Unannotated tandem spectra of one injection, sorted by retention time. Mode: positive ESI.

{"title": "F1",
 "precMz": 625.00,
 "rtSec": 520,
 "peaks": [[621.4169, 69], [619.4010, 67], [562.8047, 92], [562.3029, 149], [512.2551, 251], [511.2516, 999], [509.2362, 72], [474.2498, 89], [452.2373, 74], [430.1923, 95], [429.1890, 445], [428.2533, 55], [425.2145, 139], [424.2027, 48], [423.1993, 230], [387.2712, 45], [365.1678, 54], [364.1731, 51], [363.1703, 247], [359.2384, 67], [358.1726, 54], [357.1681, 291], [344.1346, 43], [343.1316, 303], [337.1149, 143], [327.1933, 72], [323.1243, 82], [279.0933, 85], [226.2176, 54], [201.0469, 90], [173.1324, 74], [173.0593, 52], [144.1387, 226], [105.0705, 77], [105.0345, 50], [84.9599, 75]]}

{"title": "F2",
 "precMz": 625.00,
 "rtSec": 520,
 "peaks": [[621.4167, 63], [619.4022, 58], [562.8044, 83], [562.3030, 137], [513.2568, 43], [512.2540, 239], [511.2509, 999], [509.2357, 39], [474.7511, 64], [474.2497, 136], [452.2383, 36], [430.1919, 68], [429.1882, 330], [425.2137, 107], [424.2029, 42], [423.1984, 211], [387.2708, 46], [378.1407, 39], [365.1947, 39], [365.1688, 40], [363.1699, 151], [357.1676, 173], [344.1363, 45], [343.1314, 258], [337.1149, 136], [327.1929, 51], [323.1235, 72], [321.1822, 43], [305.1750, 41], [279.0932, 84], [226.2158, 50], [201.0460, 81], [173.1323, 45], [144.1386, 225], [105.0699, 74], [84.9600, 76]]}

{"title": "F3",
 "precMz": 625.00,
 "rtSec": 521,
 "peaks": [[621.4183, 59], [619.4022, 51], [584.3152, 37], [562.8047, 61], [562.3026, 113], [513.2567, 44], [512.2543, 242], [511.2513, 999], [509.2368, 34], [475.2548, 31], [474.7527, 80], [474.2512, 172], [430.1921, 43], [429.1885, 231], [425.2129, 95], [424.2017, 39], [423.1994, 204], [387.2704, 46], [378.1412, 34], [365.1948, 43], [363.1709, 87], [357.1675, 94], [344.1360, 36], [343.1314, 236], [337.1148, 129], [323.1231, 62], [321.1814, 35], [305.1767, 34], [279.0939, 72], [226.2169, 46], [201.0465, 62], [173.1328, 31], [144.1386, 193], [105.0697, 63], [100.0768, 32], [84.9601, 61]]}

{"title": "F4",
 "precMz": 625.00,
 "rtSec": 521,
 "peaks": [[621.4169, 61], [619.4023, 51], [584.8176, 36], [584.3165, 63], [562.8040, 44], [562.3027, 75], [513.2576, 44], [512.2549, 249], [511.2510, 999], [509.2373, 35], [475.2539, 32], [474.7529, 88], [474.2510, 187], [443.2407, 34], [430.1917, 34], [429.1886, 161], [425.2144, 99], [424.2023, 31], [423.1988, 197], [387.2707, 42], [365.1940, 45], [363.1706, 45], [357.1675, 52], [343.1320, 231], [339.1938, 32], [337.1146, 117], [323.1252, 48], [321.1829, 34], [305.1752, 36], [279.0944, 72], [226.2168, 39], [201.0469, 72], [144.1388, 160], [105.0705, 72], [100.0767, 34], [84.9601, 63]]}

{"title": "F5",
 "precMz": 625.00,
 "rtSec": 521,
 "peaks": [[621.4169, 52], [619.4010, 54], [584.8177, 53], [584.3152, 82], [562.3035, 54], [513.2582, 41], [512.2545, 236], [511.2509, 999], [509.2379, 36], [496.2632, 38], [474.7517, 74], [474.2501, 170], [456.2832, 45], [443.2408, 37], [429.1884, 100], [425.2135, 93], [424.2032, 31], [423.1987, 167], [387.2691, 41], [378.1418, 31], [365.1953, 40], [344.1350, 33], [343.1313, 203], [339.1922, 30], [337.1147, 121], [305.1738, 33], [279.0940, 65], [250.2165, 32], [201.0467, 67], [144.1384, 95], [105.0698, 64], [100.0758, 36], [84.9599, 59]]}

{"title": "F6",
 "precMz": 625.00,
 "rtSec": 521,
 "peaks": [[621.4175, 54], [619.4031, 54], [584.8177, 68], [584.3157, 112], [513.2574, 39], [512.2547, 243], [511.2511, 999], [509.2364, 32], [496.7653, 39], [496.2633, 72], [474.7523, 62], [474.2502, 132], [456.2833, 66], [443.2401, 35], [429.1884, 73], [425.2151, 98], [423.1988, 141], [387.2708, 47], [365.1954, 42], [343.1315, 187], [339.1919, 31], [337.1143, 103], [319.2248, 35], [305.1750, 36], [279.0940, 76], [201.0470, 74], [144.1387, 48], [105.0701, 69], [100.0758, 38], [84.9598, 60]]}

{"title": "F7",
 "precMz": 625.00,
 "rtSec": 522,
 "peaks": [[621.4178, 56], [619.4027, 56], [584.8176, 64], [584.3154, 112], [513.2566, 44], [512.2546, 242], [511.2511, 999], [509.2328, 33], [496.7645, 64], [496.2632, 148], [474.7525, 44], [474.2506, 81], [456.2827, 93], [429.1881, 56], [425.2143, 87], [423.1993, 107], [387.2711, 64], [365.1953, 35], [343.1309, 169], [339.1931, 41], [337.1144, 98], [319.2252, 38], [305.1750, 33], [299.2182, 38], [298.3466, 43], [279.0939, 69], [250.2164, 33], [210.0878, 31], [201.0464, 66], [105.0702, 70], [100.0761, 41], [84.9602, 65]]}

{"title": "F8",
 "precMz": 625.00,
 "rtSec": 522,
 "peaks": [[621.4177, 57], [619.4035, 58], [606.3289, 47], [584.8176, 56], [584.3156, 95], [513.2570, 39], [512.2551, 243], [511.2514, 999], [497.2666, 39], [496.7652, 118], [496.2633, 218], [474.2506, 45], [456.2832, 104], [429.1884, 62], [425.2150, 87], [423.1985, 79], [387.2713, 72], [365.1951, 30], [343.1311, 148], [339.1920, 46], [337.1147, 85], [321.1681, 38], [319.2256, 51], [305.1749, 31], [299.2191, 63], [298.3474, 97], [279.0931, 74], [250.2173, 37], [239.0895, 30], [201.0464, 77], [105.0703, 71], [100.0763, 34], [84.9598, 66]]}

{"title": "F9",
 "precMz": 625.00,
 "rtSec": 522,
 "peaks": [[621.4159, 54], [619.4033, 61], [606.8304, 39], [606.3276, 77], [584.8149, 50], [584.3135, 66], [513.2569, 40], [512.2542, 239], [511.2505, 999], [497.2648, 41], [496.7655, 146], [496.2630, 284], [456.2825, 114], [429.1870, 64], [425.2138, 79], [423.1994, 66], [387.2707, 84], [365.1970, 31], [343.1315, 125], [339.1927, 59], [337.1150, 65], [321.1677, 44], [319.2248, 56], [305.1750, 34], [299.3499, 32], [299.2189, 79], [298.3468, 173], [279.0933, 74], [250.2163, 33], [239.0885, 44], [201.0470, 80], [105.0697, 72], [100.0757, 37], [84.9601, 73]]}

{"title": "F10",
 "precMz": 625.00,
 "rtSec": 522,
 "peaks": [[621.4174, 54], [619.4020, 53], [607.3323, 34], [606.8317, 61], [606.3274, 92], [584.3162, 51], [518.2779, 47], [513.2562, 42], [512.2546, 235], [511.2514, 999], [497.2652, 43], [496.7662, 143], [496.2640, 287], [456.2836, 92], [429.1880, 69], [425.2147, 69], [423.2002, 47], [387.2712, 99], [365.1967, 33], [343.1317, 106], [339.1933, 59], [337.1144, 61], [321.1676, 50], [319.2265, 59], [305.1743, 33], [299.3510, 44], [299.2195, 94], [298.3471, 203], [279.0935, 81], [250.2171, 36], [239.0895, 49], [201.0469, 84], [105.0702, 72], [100.0762, 35], [84.9599, 76]]}

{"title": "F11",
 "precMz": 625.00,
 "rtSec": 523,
 "peaks": [[621.4177, 57], [619.4020, 57], [607.3311, 31], [606.8307, 68], [606.3274, 105], [518.7773, 41], [518.2757, 89], [513.2574, 40], [512.2541, 247], [511.2509, 999], [509.2362, 32], [497.2673, 40], [496.7647, 118], [496.2639, 229], [456.2835, 65], [429.1893, 86], [425.2138, 52], [423.1975, 45], [387.2712, 84], [365.1951, 35], [343.1313, 75], [339.1921, 52], [337.1144, 39], [321.1681, 54], [319.2255, 54], [305.1752, 35], [299.3507, 36], [299.2187, 108], [298.3470, 197], [279.0946, 75], [250.2162, 42], [239.0893, 49], [201.0462, 78], [105.0700, 59], [84.9598, 76]]}

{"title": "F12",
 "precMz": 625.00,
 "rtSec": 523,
 "peaks": [[621.4186, 47], [619.4009, 53], [606.8313, 59], [606.3295, 90], [519.2795, 31], [518.7784, 87], [518.2766, 161], [513.2564, 45], [512.2545, 240], [511.2510, 999], [509.2365, 38], [496.7654, 75], [496.2637, 142], [456.2817, 36], [429.1880, 75], [425.2141, 51], [423.1995, 57], [387.2708, 84], [365.1949, 33], [343.1312, 55], [339.1923, 40], [321.1683, 37], [319.2244, 43], [305.1740, 32], [299.2189, 82], [298.3473, 135], [279.0927, 59], [250.2149, 33], [239.0900, 40], [201.0459, 66], [105.0704, 55], [84.9598, 71]]}

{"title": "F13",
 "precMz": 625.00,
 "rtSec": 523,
 "peaks": [[621.4175, 38], [619.4025, 45], [606.8318, 44], [606.3282, 65], [519.2802, 38], [518.7779, 118], [518.2769, 228], [513.2586, 47], [512.2551, 229], [511.2516, 999], [509.2362, 52], [496.7651, 40], [496.2644, 89], [429.1885, 70], [425.2148, 39], [423.1993, 66], [387.2719, 73], [365.1957, 31], [343.1306, 34], [319.2254, 40], [299.2190, 66], [298.3475, 82], [279.0933, 61], [250.2162, 38], [201.0471, 62], [105.0705, 58], [84.9599, 69]]}

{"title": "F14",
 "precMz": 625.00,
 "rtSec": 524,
 "peaks": [[621.4177, 43], [619.4023, 42], [606.3273, 35], [519.2772, 39], [518.7785, 153], [518.2762, 287], [513.2576, 42], [512.2545, 228], [511.2514, 999], [509.2368, 73], [496.2636, 43], [429.1894, 53], [425.2137, 36], [423.1990, 66], [413.1937, 38], [387.2721, 62], [319.2248, 36], [299.2195, 43], [298.3473, 44], [279.0938, 69], [250.2167, 40], [201.0464, 65], [105.0700, 60], [84.9598, 70]]}

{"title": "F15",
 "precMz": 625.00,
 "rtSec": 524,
 "peaks": [[621.4163, 38], [619.3999, 48], [540.2895, 42], [527.2271, 30], [519.2814, 63], [518.7782, 179], [518.2763, 329], [513.2579, 50], [512.2547, 247], [511.2511, 999], [509.2360, 92], [429.1893, 45], [425.2127, 36], [423.1987, 71], [413.1948, 63], [387.2706, 57], [365.1946, 31], [319.2242, 38], [299.2196, 38], [279.0932, 78], [250.2171, 45], [201.0466, 78], [105.0701, 64], [84.9601, 76]]}

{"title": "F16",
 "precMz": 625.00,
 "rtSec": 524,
 "peaks": [[621.4171, 42], [619.4018, 43], [540.7915, 62], [540.2892, 102], [519.2787, 62], [518.7779, 177], [518.2758, 312], [513.2551, 43], [512.2542, 230], [511.2509, 999], [509.2359, 120], [429.1869, 34], [425.2138, 43], [423.1993, 75], [413.1931, 66], [387.2726, 64], [353.1373, 53], [335.2218, 38], [321.2390, 31], [319.2242, 38], [279.0938, 92], [250.2166, 48], [222.1854, 59], [201.0467, 82], [105.0700, 63], [84.9597, 89]]}

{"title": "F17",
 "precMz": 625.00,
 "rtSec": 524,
 "peaks": [[621.4177, 55], [619.4035, 47], [545.3289, 45], [541.2911, 49], [540.7913, 142], [540.2891, 250], [519.2815, 62], [518.7783, 161], [518.2756, 303], [513.2590, 54], [512.2548, 240], [511.2513, 999], [510.2393, 40], [509.2351, 169], [425.2149, 48], [423.1985, 78], [413.1923, 77], [401.3141, 37], [387.2723, 56], [362.2669, 56], [353.1371, 151], [347.1204, 59], [335.2208, 56], [321.2412, 41], [319.2249, 51], [279.0938, 120], [262.2175, 40], [250.2169, 61], [222.1858, 116], [201.0468, 133], [194.1909, 49], [105.0702, 87], [100.0762, 38], [98.9617, 35], [91.0548, 35], [84.9602, 121]]}

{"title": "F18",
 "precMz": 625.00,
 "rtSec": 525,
 "peaks": [[621.4147, 57], [619.4030, 66], [545.3284, 52], [541.2930, 107], [540.7911, 280], [540.2893, 521], [519.2811, 51], [518.7790, 125], [518.2776, 244], [513.2571, 54], [512.2549, 247], [511.2508, 999], [510.2403, 51], [509.2370, 222], [425.2143, 88], [423.1993, 87], [413.1929, 89], [387.2717, 75], [362.2663, 81], [354.1416, 63], [353.1372, 442], [347.1203, 194], [335.2193, 60], [321.2417, 56], [319.2240, 69], [315.1969, 55], [279.0935, 147], [250.2167, 82], [222.1854, 175], [201.0465, 145], [194.1909, 57], [187.1119, 106], [105.0700, 117], [100.0761, 56], [95.0856, 51], [84.9599, 140]]}

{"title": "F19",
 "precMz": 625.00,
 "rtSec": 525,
 "peaks": [[619.4012, 82], [541.2914, 146], [540.7909, 410], [540.2888, 767], [518.7803, 93], [518.2768, 178], [512.2548, 237], [511.2507, 999], [509.2353, 251], [454.2880, 65], [425.2146, 95], [423.2016, 94], [414.2733, 69], [413.1929, 96], [387.2712, 65], [362.2659, 94], [354.1406, 121], [353.1365, 962], [347.1201, 432], [343.2312, 73], [335.2204, 77], [321.2394, 70], [319.2243, 92], [315.1949, 162], [279.0935, 228], [250.2176, 95], [222.1855, 220], [201.0465, 195], [194.1905, 68], [188.1123, 74], [187.1118, 408], [178.9312, 75], [105.0699, 137], [100.0757, 75], [91.0547, 70], [84.9600, 196]]}

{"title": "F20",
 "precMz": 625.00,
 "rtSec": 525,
 "peaks": [[619.4014, 50], [562.3030, 92], [541.2919, 92], [540.7906, 269], [540.2894, 505], [518.2758, 52], [512.2552, 146], [511.2512, 593], [509.2352, 154], [425.2147, 55], [423.2004, 53], [414.2728, 64], [369.1088, 50], [362.2673, 58], [357.1670, 64], [355.1372, 63], [354.1406, 147], [353.1368, 999], [348.1238, 55], [347.1193, 419], [331.1430, 50], [319.2251, 59], [316.2000, 60], [315.1954, 254], [279.0939, 145], [269.1923, 48], [262.2185, 47], [250.2165, 62], [222.1855, 122], [201.0467, 133], [188.1140, 80], [187.1117, 584], [178.9324, 88], [105.0698, 82], [91.0544, 50], [84.9596, 105]]}

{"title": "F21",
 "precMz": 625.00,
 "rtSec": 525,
 "peaks": [[562.8031, 67], [562.3018, 122], [541.2925, 59], [540.7910, 168], [540.2896, 307], [512.2550, 114], [511.2510, 491], [509.2349, 95], [414.2722, 45], [369.1110, 61], [357.1685, 89], [355.1369, 55], [354.1397, 137], [353.1369, 999], [348.1230, 47], [347.1199, 392], [343.2330, 51], [316.1997, 72], [315.1953, 357], [279.0933, 131], [269.1910, 62], [250.2169, 52], [227.1433, 56], [222.1860, 59], [213.1267, 59], [201.0459, 116], [199.1118, 56], [188.1142, 124], [187.1117, 849], [178.9319, 78], [171.0807, 47], [147.0805, 40], [145.0659, 48], [105.0703, 72], [91.0550, 43], [84.9597, 88]]}

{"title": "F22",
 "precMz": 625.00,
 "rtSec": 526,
 "peaks": [[562.8032, 81], [562.3030, 151], [540.7906, 70], [540.2896, 151], [512.2549, 96], [511.2513, 420], [509.2351, 65], [369.1108, 51], [365.0943, 36], [357.1667, 94], [355.1353, 45], [354.1403, 128], [353.1369, 896], [348.1230, 47], [347.1197, 340], [316.1993, 82], [315.1954, 412], [279.0938, 105], [269.1906, 73], [250.2170, 37], [227.1428, 57], [213.1276, 67], [201.0464, 89], [199.1123, 79], [188.1148, 137], [187.1118, 999], [178.9318, 69], [171.0811, 62], [147.0806, 42], [145.0649, 47], [131.0851, 42], [128.0621, 45], [117.0689, 38], [115.0543, 38], [105.0701, 50], [84.9600, 61]]}

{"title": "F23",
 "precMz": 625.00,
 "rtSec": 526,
 "peaks": [[563.3088, 33], [562.8042, 89], [562.3035, 165], [540.7907, 36], [540.2903, 68], [512.2550, 86], [511.2511, 360], [509.2362, 52], [414.2732, 34], [369.1121, 44], [357.1678, 119], [355.1354, 38], [354.1400, 116], [353.1370, 784], [347.1200, 283], [337.1760, 34], [316.1995, 85], [315.1957, 436], [279.0938, 77], [269.1910, 71], [250.2176, 37], [227.1431, 66], [213.1278, 71], [201.0471, 68], [199.1124, 72], [188.1147, 133], [187.1120, 999], [178.9317, 53], [171.0803, 55], [147.0811, 39], [145.0657, 48], [131.0855, 40], [128.0620, 46], [115.0549, 36], [105.0698, 42], [84.9599, 48]]}

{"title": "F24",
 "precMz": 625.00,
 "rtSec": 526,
 "peaks": [[563.3066, 42], [562.8048, 104], [562.3027, 178], [540.2882, 34], [512.2550, 80], [511.2518, 343], [509.2362, 59], [369.1116, 45], [357.1672, 132], [355.1375, 40], [354.1403, 107], [353.1374, 780], [347.1202, 259], [343.1330, 39], [327.1933, 38], [316.1989, 88], [315.1958, 435], [279.0933, 71], [269.1910, 70], [250.2174, 35], [227.1438, 65], [213.1270, 70], [201.0469, 73], [199.1119, 74], [188.1152, 135], [187.1120, 999], [178.9323, 52], [171.0805, 62], [157.0647, 33], [147.0811, 48], [145.0652, 51], [131.0858, 40], [128.0625, 42], [115.0545, 33], [105.0699, 36], [84.9604, 48]]}

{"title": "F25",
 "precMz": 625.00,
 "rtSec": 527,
 "peaks": [[584.3148, 57], [563.3073, 43], [562.8042, 117], [562.3021, 203], [512.2552, 84], [511.2507, 368], [509.2352, 88], [395.2408, 42], [369.1110, 49], [357.1667, 151], [355.1361, 47], [354.1404, 111], [353.1368, 820], [347.1197, 294], [343.1314, 63], [337.1152, 51], [327.1933, 104], [316.1992, 88], [315.1953, 448], [279.0938, 94], [269.1913, 77], [250.2167, 37], [227.1425, 67], [213.1273, 76], [201.0465, 83], [199.1123, 80], [188.1150, 140], [187.1119, 999], [178.9323, 61], [171.0804, 64], [147.0806, 47], [145.0651, 46], [131.0852, 41], [128.0620, 45], [105.0703, 43], [84.9600, 62]]}

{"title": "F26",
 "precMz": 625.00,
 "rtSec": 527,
 "peaks": [[584.8176, 90], [584.3165, 150], [563.3080, 62], [562.8043, 123], [562.3029, 230], [512.2546, 86], [511.2507, 405], [509.2359, 159], [395.2383, 54], [369.1111, 56], [357.1675, 205], [355.1360, 56], [354.1402, 145], [353.1370, 981], [347.1197, 381], [343.2429, 52], [343.1316, 127], [337.1148, 93], [329.2086, 67], [327.1931, 251], [316.2003, 97], [315.1954, 432], [279.0938, 129], [269.1912, 75], [250.2164, 54], [227.1437, 65], [213.1272, 70], [201.0467, 124], [199.1127, 75], [188.1146, 133], [187.1119, 999], [178.9326, 76], [171.0806, 62], [128.0620, 57], [105.0698, 60], [84.9599, 87]]}

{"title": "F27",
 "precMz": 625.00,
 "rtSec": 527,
 "peaks": [[585.3196, 72], [584.8178, 170], [584.3153, 290], [562.8056, 98], [562.3022, 173], [512.2551, 85], [511.2507, 394], [509.2347, 209], [395.2411, 61], [369.1122, 63], [357.1670, 178], [354.1411, 136], [353.1370, 999], [347.1204, 392], [343.2400, 100], [343.1314, 198], [337.1142, 142], [329.2079, 121], [328.1972, 95], [327.1928, 486], [319.2251, 64], [316.1997, 66], [315.1956, 330], [287.2005, 115], [279.0943, 159], [269.1915, 83], [250.2179, 62], [201.0471, 157], [188.1141, 96], [187.1119, 756], [178.9332, 90], [177.1267, 63], [165.0706, 62], [128.0618, 61], [105.0701, 75], [84.9602, 103]]}

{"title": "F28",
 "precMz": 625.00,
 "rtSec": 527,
 "peaks": [[585.3191, 107], [584.8177, 247], [584.3170, 450], [562.8048, 72], [562.3002, 122], [512.2537, 94], [511.2514, 408], [509.2357, 286], [357.1667, 166], [354.1404, 136], [353.1372, 999], [347.1199, 391], [343.2416, 153], [343.1320, 305], [337.1144, 229], [329.2082, 190], [328.1969, 171], [327.1930, 881], [319.2241, 80], [315.1953, 218], [287.2008, 178], [279.0934, 194], [269.1942, 98], [262.2168, 65], [250.2171, 81], [201.0470, 203], [188.1137, 75], [187.1119, 501], [178.9323, 75], [177.1264, 97], [165.0698, 77], [149.1330, 66], [128.0628, 74], [105.0704, 89], [91.0549, 73], [84.9600, 138]]}

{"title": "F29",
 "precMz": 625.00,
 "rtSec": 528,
 "peaks": [[606.8303, 63], [606.3292, 111], [585.3187, 96], [584.8178, 235], [584.3162, 419], [512.2550, 90], [511.2513, 442], [509.2356, 260], [413.1935, 71], [357.1676, 160], [354.1407, 93], [353.1370, 709], [347.1200, 286], [343.2440, 192], [343.1321, 340], [337.1143, 262], [329.2081, 214], [328.1964, 167], [327.1933, 999], [319.2255, 73], [315.1956, 92], [287.2011, 218], [279.0935, 197], [269.1922, 58], [262.2177, 62], [256.3005, 64], [250.2188, 78], [201.0464, 159], [187.1122, 222], [177.1270, 102], [165.0691, 61], [128.0621, 69], [105.0702, 72], [100.0759, 66], [91.0546, 79], [84.9599, 136]]}

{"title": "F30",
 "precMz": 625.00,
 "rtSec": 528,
 "peaks": [[606.8314, 116], [606.3291, 188], [585.3187, 74], [584.8173, 188], [584.3146, 311], [512.2549, 116], [511.2512, 538], [509.2353, 221], [413.1929, 67], [367.2446, 61], [357.1665, 182], [354.1395, 64], [353.1370, 505], [347.1200, 205], [344.1372, 63], [343.2437, 192], [343.1322, 370], [337.1141, 266], [329.2076, 180], [328.1957, 180], [327.1931, 999], [319.2246, 79], [287.2008, 200], [279.0941, 176], [262.2162, 55], [256.2999, 56], [250.2159, 74], [201.0467, 151], [187.1120, 94], [177.1272, 96], [165.0699, 65], [149.1329, 54], [105.0700, 76], [100.0765, 68], [91.0540, 65], [84.9599, 134]]}

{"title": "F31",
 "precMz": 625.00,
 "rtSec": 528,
 "peaks": [[607.3321, 79], [606.8318, 208], [606.3287, 342], [585.3180, 62], [584.8171, 145], [584.3147, 268], [512.2543, 197], [511.2504, 864], [510.2385, 67], [509.2350, 286], [413.1937, 78], [367.2444, 83], [357.1669, 299], [353.1369, 408], [347.1204, 163], [343.2439, 200], [343.1315, 445], [341.2044, 67], [337.1139, 290], [335.2192, 66], [329.2079, 156], [328.1962, 196], [327.1926, 999], [319.2245, 110], [287.2008, 204], [279.0934, 189], [262.2171, 75], [250.2169, 95], [201.0462, 187], [177.1266, 93], [165.0694, 62], [128.0633, 72], [105.0693, 77], [100.0762, 77], [91.0540, 69], [84.9600, 166]]}

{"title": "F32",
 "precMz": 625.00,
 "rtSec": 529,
 "peaks": [[607.3311, 92], [606.8308, 214], [606.3282, 363], [584.8165, 81], [584.3157, 150], [512.2552, 232], [511.2512, 999], [510.2394, 62], [509.2347, 285], [413.1938, 51], [367.2447, 67], [358.1711, 68], [357.1674, 389], [353.1371, 269], [347.1200, 96], [343.2434, 133], [343.1324, 397], [341.2050, 84], [337.1138, 242], [335.2198, 66], [329.2081, 91], [328.1958, 122], [327.1923, 739], [321.2422, 64], [319.2242, 96], [287.2012, 131], [279.0941, 170], [262.2172, 59], [250.2176, 87], [201.0466, 160], [177.1271, 65], [128.0626, 59], [105.0703, 71], [100.0763, 61], [91.0542, 59], [84.9601, 145]]}

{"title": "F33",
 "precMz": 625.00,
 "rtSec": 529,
 "peaks": [[607.3293, 68], [606.8300, 171], [606.3292, 283], [584.3131, 62], [513.2582, 53], [512.2535, 246], [511.2509, 999], [510.2397, 56], [509.2349, 221], [367.2459, 43], [358.1706, 53], [357.1678, 331], [353.1362, 150], [347.1209, 62], [343.2424, 79], [343.1317, 270], [341.2061, 94], [337.1143, 163], [329.2083, 63], [328.1957, 68], [327.1916, 368], [327.1540, 59], [321.2384, 46], [319.2256, 101], [287.2015, 67], [279.0946, 127], [262.2164, 49], [250.2165, 63], [201.0466, 123], [143.0848, 47], [128.0627, 51], [119.0858, 42], [105.0703, 50], [100.0759, 44], [91.0543, 50], [84.9600, 116]]}

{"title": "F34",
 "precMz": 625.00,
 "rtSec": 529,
 "peaks": [[607.3310, 51], [606.8297, 107], [606.3286, 185], [513.2566, 47], [512.2551, 232], [511.2509, 999], [510.2396, 43], [509.2352, 191], [358.1709, 54], [357.1666, 264], [353.1374, 87], [351.1795, 33], [347.1194, 34], [343.2432, 34], [343.1306, 176], [341.2074, 92], [337.1150, 120], [328.1611, 35], [327.1925, 144], [327.1707, 98], [327.1559, 120], [321.2400, 36], [319.2250, 89], [279.0934, 103], [250.2164, 54], [213.1270, 41], [201.0466, 101], [195.1164, 34], [165.0713, 37], [143.0859, 69], [128.0611, 60], [119.0862, 48], [105.0702, 40], [100.0759, 36], [91.0548, 43], [84.9600, 94]]}

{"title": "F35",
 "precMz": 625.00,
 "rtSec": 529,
 "peaks": [[607.3310, 33], [606.8304, 72], [606.3283, 107], [513.2558, 40], [512.2549, 243], [511.2511, 999], [510.2407, 38], [509.2356, 159], [358.1711, 39], [357.1676, 214], [353.1379, 54], [343.1315, 128], [341.2081, 101], [337.1145, 85], [328.1612, 45], [327.1954, 54], [327.1586, 267], [321.2386, 30], [319.2257, 71], [279.0936, 86], [265.1099, 31], [262.2177, 31], [250.2169, 47], [213.1274, 64], [201.0472, 81], [195.1165, 35], [185.1318, 42], [165.0707, 32], [143.0854, 78], [128.0625, 77], [119.0861, 43], [105.0702, 30], [100.0760, 30], [91.0544, 31], [84.9597, 80]]}

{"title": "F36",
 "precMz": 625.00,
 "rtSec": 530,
 "peaks": [[606.8296, 33], [606.3276, 62], [513.2585, 45], [512.2556, 243], [511.2509, 999], [509.2354, 140], [357.1675, 167], [353.1364, 31], [343.1319, 91], [341.2084, 122], [337.1148, 50], [328.1604, 53], [327.1571, 308], [319.2250, 71], [279.0940, 90], [262.2169, 32], [250.2171, 46], [213.1275, 71], [201.0470, 82], [195.1172, 41], [185.1316, 36], [165.0709, 37], [143.0854, 98], [128.0620, 78], [119.0854, 38], [84.9596, 76]]}

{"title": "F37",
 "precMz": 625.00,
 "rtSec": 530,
 "peaks": [[513.2580, 40], [512.2550, 243], [511.2515, 999], [509.2354, 106], [357.1673, 110], [343.1326, 71], [341.2084, 152], [337.1148, 37], [328.1608, 66], [327.1572, 364], [321.2412, 32], [319.2252, 61], [279.0935, 80], [265.1068, 35], [262.2182, 31], [250.2169, 41], [213.1274, 86], [201.0467, 78], [195.1175, 47], [185.1316, 49], [165.0702, 40], [143.0853, 116], [128.0620, 91], [127.0548, 31], [119.0854, 35], [84.9599, 75]]}

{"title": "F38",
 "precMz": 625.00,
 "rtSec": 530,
 "peaks": [[513.2571, 41], [512.2543, 244], [511.2509, 999], [509.2364, 95], [357.1681, 81], [351.1819, 31], [343.1334, 58], [342.2125, 36], [341.2088, 200], [337.1136, 31], [328.3152, 36], [328.1613, 75], [327.1570, 412], [319.2249, 64], [279.0937, 79], [265.1070, 40], [213.1272, 88], [201.0470, 84], [195.1162, 56], [185.1324, 45], [165.0703, 45], [143.0854, 118], [128.0619, 92], [127.0549, 37], [100.0759, 40], [84.9599, 78]]}

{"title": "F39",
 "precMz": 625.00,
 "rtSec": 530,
 "peaks": [[513.2565, 42], [512.2542, 244], [511.2513, 999], [509.2360, 81], [357.1679, 58], [343.1318, 47], [342.2122, 45], [341.2082, 237], [331.1888, 32], [328.3200, 67], [328.1599, 75], [327.1569, 414], [321.2402, 30], [319.2244, 65], [301.2172, 46], [279.0935, 95], [265.1076, 38], [262.2169, 35], [250.2173, 45], [213.1274, 88], [201.0468, 94], [195.1164, 52], [185.1327, 54], [165.0702, 45], [143.0852, 121], [128.0621, 101], [127.0537, 35], [119.0856, 31], [105.0694, 33], [100.0763, 65], [91.0545, 35], [84.9600, 88]]}

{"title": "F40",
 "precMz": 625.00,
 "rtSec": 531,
 "peaks": [[513.2585, 43], [512.2545, 232], [511.2512, 999], [509.2361, 81], [357.1687, 53], [351.1825, 35], [343.1324, 44], [342.2125, 52], [341.2091, 285], [329.2090, 34], [328.3201, 107], [328.1599, 73], [327.1575, 408], [321.2398, 40], [319.2248, 73], [312.3267, 62], [307.1656, 38], [301.2172, 40], [279.0934, 102], [265.1074, 44], [262.2170, 34], [250.2171, 54], [213.1274, 86], [201.0468, 94], [195.1168, 56], [185.1321, 50], [165.0703, 43], [143.0852, 109], [133.0662, 34], [128.0625, 104], [127.0546, 35], [115.0544, 33], [105.0706, 38], [100.0760, 85], [98.9621, 35], [84.9600, 96]]}

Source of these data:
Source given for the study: cover crops
Run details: method: UPLC T3 column, positive mode, Q-TOF DIA; setting: hydroponic; material: root exudate
Dataset: CoverCrop RootExudates LCMS/MS DIA
Keywords: cover crops, root exudates
